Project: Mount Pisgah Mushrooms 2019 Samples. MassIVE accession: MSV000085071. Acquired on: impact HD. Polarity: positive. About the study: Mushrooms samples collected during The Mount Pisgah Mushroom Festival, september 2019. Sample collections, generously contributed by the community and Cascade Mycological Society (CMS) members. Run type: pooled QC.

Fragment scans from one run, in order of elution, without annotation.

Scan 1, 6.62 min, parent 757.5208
599.503:999 600.504:348 263.223:195 184.051:169 613.519:168 163.985:79 573.482:79 337.264:69 151.087:65 575.513:64 120.939:57 617.509:55 601.507:54 246.215:53 86.066:50 621.471:49 614.528:48 81.040:47 96.059:44 123.090:41 576.508:41 719.456:39 755.529:37 161.110:37 319.254:37

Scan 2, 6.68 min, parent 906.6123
603.534:999 604.537:303 741.442:147 220.019:93 601.515:76 304.067:60 188.073:60 605.540:54 906.610:52 822.574:43 95.058:39 326.049:37 823.565:37 229.076:36 286.976:35 742.446:35 109.074:34 602.509:33 904.567:32 903.457:31

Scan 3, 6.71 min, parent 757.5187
599.500:999 613.518:660 600.504:483 614.524:371 337.263:180 277.239:133 263.220:104 601.515:91 184.053:81 95.057:80 333.267:70 306.272:61 109.075:60 137.108:60 575.504:58 86.068:53 245.211:53 67.021:52 264.225:47 162.025:45 615.530:45 246.216:42 617.516:41 295.138:41 755.406:41 151.122:39 141.108:39 161.111:36 261.208:36 278.245:36 597.480:35 319.260:35 176.008:34 135.090:34 210.062:33 667.484:33

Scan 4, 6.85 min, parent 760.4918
760.490:999 163.986:296 623.499:209 575.503:176 599.503:165 600.505:145 184.053:130 601.517:111 120.939:110 619.528:103 439.214:99 721.481:87 504.242:74 167.958:70 185.972:69 624.508:63 576.502:56 602.522:54 301.196:44 620.528:44 722.474:41 263.219:36 440.217:35 480.238:34 154.988:34 717.450:31 461.198:29 505.246:29 415.217:25 337.269:24 181.998:23 247.225:22 757.543:21 265.238:21 81.040:20 161.109:20

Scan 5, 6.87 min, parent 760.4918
760.490:999 163.986:511 623.502:415 601.517:307 575.504:250 721.477:207 184.052:199 599.504:173 624.506:140 167.957:112 120.940:110 600.505:101 602.519:90 439.216:85 619.531:78 504.243:75 722.485:75 185.969:68 95.056:63 620.531:58 576.499:56 415.215:43 717.451:36 301.197:35 325.203:35 123.088:33 757.557:26 263.219:25 185.055:24 577.517:24 480.246:24 149.111:24 440.223:24 137.106:22 176.044:22 482.265:22

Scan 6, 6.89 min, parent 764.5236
163.986:999 623.503:722 764.525:696 601.517:453 120.939:447 721.481:409 624.505:396 761.495:336 602.520:226 722.484:194 575.504:149 762.498:128 625.512:83 441.232:78 439.217:74 641.514:62 723.481:59 576.511:55 603.525:54 95.055:45 620.538:37 440.216:32 265.238:31

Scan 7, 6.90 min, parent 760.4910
760.488:999 163.986:755 623.501:568 601.519:396 184.053:354 721.481:328 120.939:262 575.501:175 599.502:169 624.502:155 602.520:129 600.501:115 619.534:107 439.213:100 167.959:99 185.056:98 722.484:90 185.970:87 504.245:83 620.533:73 263.221:66 576.506:59 265.239:57 415.219:48 301.201:44 757.553:38 440.226:37 482.249:35 717.445:34 95.057:33 480.242:32 641.510:32 337.263:30 577.514:29 145.973:28 459.250:28

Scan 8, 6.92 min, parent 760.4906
163.985:999 760.490:904 623.501:864 601.520:539 721.482:532 184.052:501 120.939:346 624.504:220 722.487:193 599.501:187 575.503:184 439.215:142 602.524:141 619.530:130 620.533:103 600.504:93 185.057:85 167.958:77 504.245:74 185.970:70 265.234:61 145.975:56 441.231:56 757.558:54 641.516:54 440.222:50 576.504:50 337.265:47 86.067:46 263.221:46 301.202:43 482.251:39 717.442:36 459.240:35 505.252:34 95.055:32

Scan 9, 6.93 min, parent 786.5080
786.505:999 601.523:155 167.956:101 185.971:83 184.051:80 506.261:79 504.252:79 602.520:74 575.496:60 599.505:60 600.506:60 439.215:55 86.066:46 441.239:45 327.220:41 263.226:32 743.460:32 482.250:28 784.493:27 440.214:26 442.234:25 81.038:25 463.214:19 226.003:18 461.201:18 325.196:17 123.094:16 306.277:16 87.071:16

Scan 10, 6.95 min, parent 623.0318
623.032:999 540.003:809 558.013:268 477.984:255 393.961:152 455.981:147 475.988:147 415.968:142 413.970:109 331.942:64 541.005:55 457.976:52 186.943:46 289.930:43 351.951:42 287.932:42

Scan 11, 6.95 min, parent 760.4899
163.986:999 623.502:802 760.489:635 601.518:457 721.482:423 184.053:402 120.940:347 624.503:230 602.522:163 599.501:143 619.530:117 439.217:105 722.484:103 575.500:99 600.506:94 620.531:64 504.241:62 185.054:57 145.973:53 263.223:51 441.231:49 167.959:48 265.238:46 576.506:46 757.561:44 641.516:43 185.971:36 415.218:33 107.057:32 121.073:31

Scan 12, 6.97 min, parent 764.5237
163.986:999 623.500:644 764.525:601 601.519:396 721.480:325 624.504:294 120.939:271 602.524:174 722.484:156 761.496:135 575.502:76 439.218:67 625.507:62 603.523:57 145.972:42 723.489:37 762.495:33 441.233:32

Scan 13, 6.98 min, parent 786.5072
786.507:999 601.519:154 439.219:85 184.053:68 167.959:66 602.519:51 327.216:46 441.228:46 185.971:45 504.244:42 599.501:40 506.254:38 600.509:37 325.194:37 442.234:23 575.512:22 507.263:19 603.518:19 309.200:16 784.701:16 81.039:15 461.199:13 576.496:13 743.478:13 743.541:13 135.090:12 739.481:12 642.504:12

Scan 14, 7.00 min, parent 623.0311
623.032:999 540.004:920 558.015:286 477.986:265 393.965:203 475.985:184 455.981:174 331.942:89 413.972:87 415.963:87 541.007:85 351.950:71 289.931:68 86.065:54 353.943:50 373.958:48 457.978:46

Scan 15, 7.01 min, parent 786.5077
786.507:999 601.519:141 504.240:75 167.959:64 441.231:56 184.053:48 439.216:45 602.526:45 575.498:38 327.213:37 599.504:37 505.247:33 86.066:31 506.255:26 743.464:23 328.223:22 603.519:19 784.518:18 185.973:18 600.507:17 463.218:16 442.247:15 576.511:15 185.057:14 163.125:14 440.221:14 642.517:13 87.069:12

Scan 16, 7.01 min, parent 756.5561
184.052:999 599.504:134 756.556:61 575.502:55 185.055:49 619.536:47 600.509:38

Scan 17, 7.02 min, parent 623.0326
623.032:999 540.004:954 477.984:377 558.014:281 475.990:248 393.962:205 455.982:155 413.969:153 415.968:123 351.949:120 541.004:110 331.941:94 86.065:92 289.929:63 274.915:63 353.947:62 457.976:59 371.955:58 291.927:56 333.938:55 373.953:54 478.990:52 290.915:49 267.931:44

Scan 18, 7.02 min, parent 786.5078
786.506:999 601.518:143 167.959:138 504.237:72 602.522:67 506.260:61 184.053:52 441.233:49 439.208:46 327.214:41 185.970:38 600.509:36 743.463:33 86.065:29 599.510:26 575.503:23 337.261:22 325.202:21 440.220:21 442.228:21 784.482:20 784.592:19 784.534:19 483.259:17 239.219:17 505.228:17 619.518:16 154.985:15

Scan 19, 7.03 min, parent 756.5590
184.053:999 599.500:110 756.556:81 185.054:62 619.525:60 86.068:53 575.501:46 600.507:45 601.511:31 504.246:31

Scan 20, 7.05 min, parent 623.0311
623.031:999 540.004:894 477.986:397 558.018:295 393.963:210 455.984:208 475.989:206 331.944:118 541.004:118 415.962:97 413.969:80 289.933:67 478.984:63 395.957:55 351.951:55 125.965:51 559.030:50 269.922:44 411.969:43 416.945:41 457.980:41

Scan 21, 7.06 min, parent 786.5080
786.507:999 601.516:129 167.957:65 504.238:64 185.969:63 439.219:60 184.054:51 599.505:49 441.229:41 325.201:38 602.527:37 506.248:34 327.214:32 461.200:29 575.497:24 603.536:23 743.461:22 744.472:19 86.067:19 783.507:16 576.496:16 335.033:15 176.012:15 346.867:15 154.988:15 600.508:15

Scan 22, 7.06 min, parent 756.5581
184.053:999 599.503:161 185.056:75 600.507:72 575.503:55 756.563:55 167.958:38 124.973:34 613.514:33 619.536:31

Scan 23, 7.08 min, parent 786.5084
786.506:999 601.520:87 602.517:74 185.968:70 167.958:67 504.241:64 439.220:61 599.505:46 86.066:46 327.215:41 600.514:38 184.051:35 506.259:34 575.507:28 743.459:24 109.072:22 482.256:21 263.217:21 325.197:20 784.491:20 505.245:19 783.534:19 784.560:17 440.234:16 783.457:15 95.056:15 617.516:14 281.833:14 441.232:14

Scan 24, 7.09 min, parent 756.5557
184.053:999 599.504:171 185.056:78 600.512:73 619.528:50 575.501:39 167.961:37 86.065:31

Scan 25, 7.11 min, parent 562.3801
86.066:999 559.515:292 282.265:158 310.296:115 560.518:109 87.070:67 299.287:51 327.321:37 559.390:37 562.383:33

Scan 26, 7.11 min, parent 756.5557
184.053:999 599.503:197 185.056:92 600.515:91 756.567:60 263.223:40 325.192:34 620.534:33 504.239:31

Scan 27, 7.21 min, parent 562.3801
86.065:999 559.511:492 282.263:420 310.300:350 560.517:227 281.280:150 309.313:111 87.070:85 559.437:75 560.473:74 559.377:67 283.268:66 327.325:65 299.293:60 560.408:58 311.304:52

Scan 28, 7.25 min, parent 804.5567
804.554:999 621.486:925 146.957:921 745.481:672 622.490:626 575.500:491 599.503:387 746.488:317 576.503:237 86.066:199 601.516:178 600.506:149 623.491:115 747.486:91 465.230:88 524.299:63 577.512:61 719.456:47 346.958:45 109.073:44 264.222:43 678.610:43 802.468:43 619.483:42 446.804:42 763.424:41 245.212:40 119.006:39 748.503:39 716.533:37

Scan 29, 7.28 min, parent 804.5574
146.958:999 804.558:915 621.486:726 745.481:677 746.486:415 622.489:398 599.505:333 575.504:234 86.066:201 465.230:131 623.490:126 600.507:115 576.505:106 747.481:102 601.514:65 184.051:61 164.970:58 263.221:45 743.469:40 502.332:37 624.478:36 679.618:33 719.464:33 123.090:32 190.886:32 577.506:32 602.520:30

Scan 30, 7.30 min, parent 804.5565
804.557:999 621.488:907 146.958:861 745.480:671 622.489:406 599.504:329 575.504:290 746.486:281 86.066:169 600.512:157 601.507:116 576.512:95 623.496:90 465.240:85 747.488:76 147.961:63 184.052:58 263.229:56 602.521:54 466.235:44 164.971:39 109.074:36 763.425:33 137.108:31 120.940:30 81.038:29 121.078:29 803.014:27

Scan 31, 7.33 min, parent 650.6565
86.066:999 282.267:200 310.300:138 299.293:107 566.565:86 565.562:84 328.330:56 283.270:52 87.067:46 309.314:40 281.281:39 162.029:37 647.427:36 327.320:35 184.867:31

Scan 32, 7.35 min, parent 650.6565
86.065:999 282.265:234 299.293:159 565.563:122 87.071:95 310.296:94 566.567:71 327.327:63 647.434:44 311.297:41 328.336:37 300.292:36 184.867:33 176.048:32 171.100:31

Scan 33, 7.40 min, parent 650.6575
86.066:999 310.298:143 282.265:107 299.292:102 565.565:99 327.327:67 87.071:64 566.568:39 309.312:39 281.281:36

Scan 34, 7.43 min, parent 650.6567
86.065:999 310.299:205 565.570:186 282.267:172 87.070:149 327.322:117 299.293:108 566.568:75 132.959:55 281.281:55 587.547:51 647.445:50 184.962:48 176.043:48 311.304:42 309.322:42 162.026:36

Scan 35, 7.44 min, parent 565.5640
282.265:999 310.299:951 86.066:307 299.292:305 311.302:291 327.325:251 283.268:222 281.281:179 309.314:147 565.561:106 300.299:76 328.329:74 184.959:51 547.564:32

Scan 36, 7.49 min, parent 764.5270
163.985:999 764.524:819 623.499:751 120.940:410 86.066:398 601.513:373 624.501:372 721.484:362 722.483:262 761.496:225 602.528:183 439.216:114 625.506:112 762.500:93 145.973:75 176.041:73 603.532:70 441.232:68 176.964:66 576.501:63 185.971:62 321.163:57 644.533:57 192.988:54 437.215:53 459.246:51

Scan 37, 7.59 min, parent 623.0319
623.031:999 540.005:788 477.985:291 558.017:229 475.990:188 86.066:174 393.962:172 455.984:102 415.968:99 541.016:85 457.978:85 373.953:82 289.927:82 333.936:78 413.967:76 351.953:71 269.921:65 291.924:63 311.935:61 602.025:52 309.938:47 411.974:46 292.914:43 352.940:43 414.969:41 416.957:39 478.982:39

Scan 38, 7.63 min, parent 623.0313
540.005:999 623.031:946 477.985:290 558.015:287 475.990:240 393.959:233 86.065:184 455.980:158 415.966:144 541.013:112 331.943:105 457.986:91 413.968:76 87.069:62 621.417:55 269.921:52 620.407:52 167.977:51 559.018:50 333.938:49 176.046:49 602.016:49 349.949:47 353.943:46 351.951:43 290.916:41 291.929:41 282.270:40 247.913:38 336.933:38 102.979:38

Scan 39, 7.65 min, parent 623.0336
623.033:999 540.003:753 477.983:300 558.014:288 86.066:246 393.960:171 455.986:162 289.933:113 413.970:106 475.991:101 331.941:91 415.965:76 184.958:74 540.997:72 621.416:64 311.938:60 290.917:59 457.975:57 560.016:56 329.948:52 269.924:52 291.926:49 495.998:48 373.974:48 184.870:47 371.953:45 125.964:42 186.943:42 247.918:42 411.977:42 245.921:41 602.023:41 282.267:40 352.930:40 351.945:39 133.993:39

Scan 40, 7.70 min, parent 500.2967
86.066:999 184.961:140 162.026:110 184.865:98 176.044:91 80.916:79 237.089:62 195.086:55 224.959:51 205.028:50
